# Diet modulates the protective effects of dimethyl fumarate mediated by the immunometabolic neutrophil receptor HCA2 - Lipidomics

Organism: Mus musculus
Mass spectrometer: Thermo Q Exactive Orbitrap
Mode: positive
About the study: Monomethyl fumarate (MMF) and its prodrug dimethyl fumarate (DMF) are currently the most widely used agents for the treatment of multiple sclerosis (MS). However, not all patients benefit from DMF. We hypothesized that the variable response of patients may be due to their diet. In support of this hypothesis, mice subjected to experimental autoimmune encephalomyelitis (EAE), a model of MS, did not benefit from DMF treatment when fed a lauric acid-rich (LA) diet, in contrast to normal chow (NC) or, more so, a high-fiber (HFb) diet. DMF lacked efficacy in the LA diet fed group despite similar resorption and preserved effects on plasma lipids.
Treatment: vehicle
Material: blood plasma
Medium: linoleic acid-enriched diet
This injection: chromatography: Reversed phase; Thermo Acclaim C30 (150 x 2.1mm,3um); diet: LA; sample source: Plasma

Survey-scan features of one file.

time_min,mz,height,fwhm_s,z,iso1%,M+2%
14.83,795.674,2.5e6,14,1,53,-
14.83,744.626,1.7e6,23,1,57,-
14.83,1659.307,1.4e6,14,-,-,-
14.83,1547.270,1.3e6,14,-,-,-
14.83,383.314,1.3e6,14,-,-,-
14.83,1577.621,1.3e6,14,2,206,-
14.83,872.730,1.1e6,14,-,-,-
14.83,815.770,1.1e6,14,-,-,-
14.83,1661.317,8.3e5,14,1,105,-
14.83,927.624,7.7e5,21,-,-,-
14.83,1677.304,7.6e5,14,-,-,-
14.83,1609.295,7.3e5,14,1,63,-
14.83,1619.282,7.1e5,21,-,-,-
14.83,718.609,4.3e5,30,-,-,-
14.83,935.591,3.1e5,34,-,-,-
14.90,1506.899,9.0e6,14,1,78,38
14.90,1653.313,3.7e6,21,1,71,-
14.90,1631.329,2.8e6,11,-,-,-
14.90,591.571,2.8e6,23,1,44,-
14.90,1545.264,1.8e6,14,-,-,-
14.90,1244.499,1.3e6,18,-,-,-
14.90,1455.254,1.1e6,11,-,-,-
14.90,1579.620,9.0e5,14,-,-,-
14.90,1567.245,8.1e5,11,1,91,48
14.90,782.650,7.4e5,14,-,-,-
14.90,893.623,6.9e5,23,-,-,-
14.90,1467.909,6.6e5,17,-,-,-
14.90,869.658,6.0e5,18,2,143,-
14.90,1482.220,5.6e5,14,-,-,-
14.90,970.723,4.2e5,27,-,-,-
14.96,654.566,6.9e6,27,-,-,-
14.96,732.589,6.0e6,17,1,54,-
14.96,827.668,2.0e6,33,-,-,-
14.96,602.587,1.4e6,14,-,-,-
14.96,1633.293,1.1e6,34,-,-,-
14.96,890.663,9.7e5,17,1,65,-
14.96,1635.316,8.9e5,24,-,-,-
14.96,754.571,7.6e5,10,1,68,-
14.96,1472.201,7.1e5,23,-,-,-
14.96,493.424,4.0e5,20,-,-,-
15.02,812.615,1.1e7,24,-,-,-
15.02,842.661,1.1e7,27,1,52,15
15.02,1622.330,4.5e6,13,1,103,-
15.02,906.617,3.8e6,29,1,60,15
15.02,1625.287,3.4e6,21,-,-,-
15.02,864.644,1.9e6,24,1,57,-
15.02,1603.306,1.7e6,21,1,115,54
15.02,1600.357,1.7e6,10,1,98,52
15.02,880.602,1.3e6,16,1,50,-
15.02,1230.982,1.2e6,10,-,-,-
15.02,576.571,1.0e6,13,-,-,-
15.02,854.604,8.4e5,23,-,-,-
15.02,816.585,7.7e5,26,-,-,-
15.02,820.697,5.7e5,16,-,-,-
15.02,932.634,5.0e5,13,-,-,-
15.02,1232.463,4.8e5,13,-,-,-
15.02,807.575,3.6e5,38,-,-,-
15.02,643.600,2.5e5,16,-,-,-
15.07,756.591,2.7e6,16,1,45,-
15.07,1596.314,2.0e6,10,1,111,-
15.07,616.564,1.5e6,16,-,-,-
15.07,825.621,8.9e5,16,1,53,-
15.07,1281.841,8.7e5,21,1,66,-
15.07,1599.266,7.7e5,24,-,-,-
15.07,1574.331,7.6e5,13,1,123,-
15.07,750.575,7.4e5,13,-,-,-
15.07,836.616,6.8e5,32,-,-,-
15.07,867.608,4.6e5,13,-,-,-
15.07,895.627,4.4e5,16,-,-,-
15.07,769.657,4.3e5,13,-,-,-
15.07,923.603,2.9e5,26,-,-,-
15.12,782.607,6.6e6,16,1,42,10
15.12,877.638,5.5e6,16,1,42,14
15.12,641.587,1.6e6,16,-,-,-
15.12,643.527,1.6e6,16,-,-,-
15.12,670.635,1.2e6,13,-,-,-
15.12,945.627,1.1e6,16,1,56,-
15.12,804.588,1.0e6,13,1,38,-
15.12,1013.614,7.2e5,16,1,57,-
15.12,826.568,5.8e5,10,-,-,-
15.12,1591.241,3.5e5,16,1,102,-
15.12,1081.600,3.4e5,19,-,-,-
15.12,1460.167,2.7e5,13,-,-,-
15.12,897.591,2.0e5,16,-,-,-
15.18,800.653,1.0e7,23,1,51,13
15.18,659.522,8.8e6,26,1,46,10
15.18,1619.327,6.9e6,10,1,109,61
15.18,1645.345,4.5e6,13,1,84,45
15.18,655.570,2.9e6,27,-,-,-
15.18,822.633,1.9e6,23,-,-,-
15.18,1469.196,1.8e6,10,1,99,59
15.18,815.637,8.4e5,38,-,-,-
15.18,1012.735,7.1e5,10,1,58,-
15.18,675.495,5.5e5,23,-,-,-
15.18,1296.056,5.1e5,20,-,-,-
15.18,761.626,4.0e5,32,-,-,-
15.18,1484.230,3.5e5,23,-,-,-
15.18,1485.179,3.2e5,23,1,106,-
15.18,1658.311,2.8e5,13,-,-,-
15.18,782.684,2.8e5,16,-,-,-
15.18,754.656,2.7e5,22,-,-,-
15.18,1755.301,2.0e5,22,1,104,-
15.23,1642.339,8.4e6,13,1,103,-
15.23,1648.302,4.8e6,13,1,110,69
15.23,680.583,4.8e6,16,1,43,11
15.23,669.543,4.5e6,13,1,43,9
15.23,892.680,4.1e6,16,1,55,20
15.23,839.697,3.2e6,16,1,50,14
15.23,668.595,3.1e6,13,1,53,-
15.23,612.608,2.9e6,13,1,56,-
15.23,628.603,2.0e6,13,1,45,-
15.23,900.651,1.6e6,13,-,-,-
15.23,664.588,1.4e6,16,1,47,-
15.23,648.629,1.2e6,13,1,41,-
15.23,519.441,1.0e6,12,-,-,-
15.23,646.613,1.0e6,13,1,47,-
15.23,988.736,8.8e5,12,1,58,-
15.23,914.662,7.8e5,13,1,63,-
15.23,861.683,6.4e5,19,1,54,-
15.23,1480.211,5.7e5,16,1,47,-
15.23,974.606,5.7e5,29,1,54,-
15.23,869.731,5.5e5,9,-,-,-
15.23,890.620,3.9e5,16,-,-,-
15.23,1042.593,3.8e5,22,1,46,-
15.29,685.538,6.4e6,12,1,43,11
15.29,774.602,8.1e5,12,1,57,-
15.29,1217.823,6.9e5,12,-,-,-
15.29,1196.847,6.0e5,12,-,-,-
15.29,701.512,5.5e5,12,-,-,-
15.29,1110.581,3.1e5,16,-,-,-
15.34,996.743,9.7e5,15,-,-,-
15.39,529.462,4.3e6,12,1,39,-
15.39,671.523,3.0e6,12,1,40,-
15.39,758.608,2.9e6,15,1,60,12
15.39,666.568,2.0e6,12,1,48,-
15.39,806.613,1.1e6,12,1,57,-
15.39,569.455,1.1e6,9,1,46,-
15.39,617.588,1.0e6,15,1,40,-
15.39,545.457,6.8e5,9,-,-,-
15.39,473.399,5.6e5,12,-,-,-
15.39,920.711,4.3e5,12,1,57,-
15.39,1498.938,4.0e5,12,-,-,-
15.39,802.574,3.5e5,15,1,46,-
15.39,1503.964,2.3e5,12,1,70,-
15.44,604.604,6.6e6,12,1,45,10
15.44,866.664,3.8e6,16,1,58,-
15.44,970.728,1.7e6,12,1,60,22
15.44,1590.311,1.5e6,12,-,-,-
15.44,586.593,1.1e6,12,1,41,-
15.44,888.647,7.6e5,14,1,47,-
15.44,874.633,7.3e5,12,1,45,-
15.44,780.590,6.1e5,15,1,52,-
15.44,1010.613,4.1e5,12,-,-,-
15.44,602.589,3.8e5,12,-,-,-
15.44,992.710,2.8e5,11,-,-,-
15.44,1487.943,2.2e5,12,-,-,-
15.44,828.588,2.0e5,12,-,-,-
15.49,850.669,3.2e6,19,1,53,-
15.49,695.560,2.0e6,13,1,48,13
15.49,654.641,1.7e6,11,1,44,-
15.49,907.262,1.7e6,9,1,89,46
15.49,690.605,6.2e5,13,-,-,-
15.49,872.652,5.6e5,17,1,60,-
15.49,631.529,3.5e5,15,1,46,-
15.54,906.261,1.7e6,9,-,-,-
15.54,848.652,6.0e5,25,-,-,-
15.54,622.615,4.5e5,19,1,43,-
15.54,657.544,3.3e5,17,1,59,-
15.54,1175.608,2.2e5,19,1,61,-
15.54,562.520,2.1e5,9,-,-,-
15.57,837.681,5.9e6,16,1,60,20
15.57,647.522,4.1e6,13,1,40,9
15.57,642.568,2.0e6,10,1,41,-
15.57,827.672,1.4e6,13,-,-,-
15.57,905.670,1.2e6,16,1,50,14
15.57,663.498,4.8e5,10,1,35,-
15.57,973.659,4.3e5,18,1,46,19
15.57,1107.619,3.7e5,19,-,-,-
15.57,1109.634,2.7e5,16,-,-,-
15.60,1041.645,3.0e5,18,1,58,-
15.60,1355.837,2.0e5,10,1,82,61
15.64,868.680,4.0e6,27,1,55,18
15.64,711.556,8.6e5,15,1,40,12
15.64,685.438,3.3e5,24,1,48,-
15.64,1079.901,2.8e5,8,1,72,-
15.66,1498.939,1.1e6,9,1,81,41
15.66,618.581,6.9e5,13,1,37,-
15.66,1520.921,6.3e5,12,1,89,47
15.66,1515.967,4.8e5,13,1,83,35
15.66,596.599,4.1e5,13,1,41,-
15.66,706.600,3.9e5,13,1,46,-
15.71,688.623,6.4e6,12,1,47,12
15.71,666.641,5.1e6,12,1,47,11
15.71,988.739,7.7e5,12,1,67,20
15.75,827.703,5.7e6,16,1,55,16
15.75,789.686,2.7e6,16,1,52,13
15.75,784.624,1.8e6,16,1,50,-
15.75,849.685,1.4e6,17,-,-,-
15.75,593.599,1.1e6,11,1,44,-
15.75,808.623,8.8e5,20,1,39,15
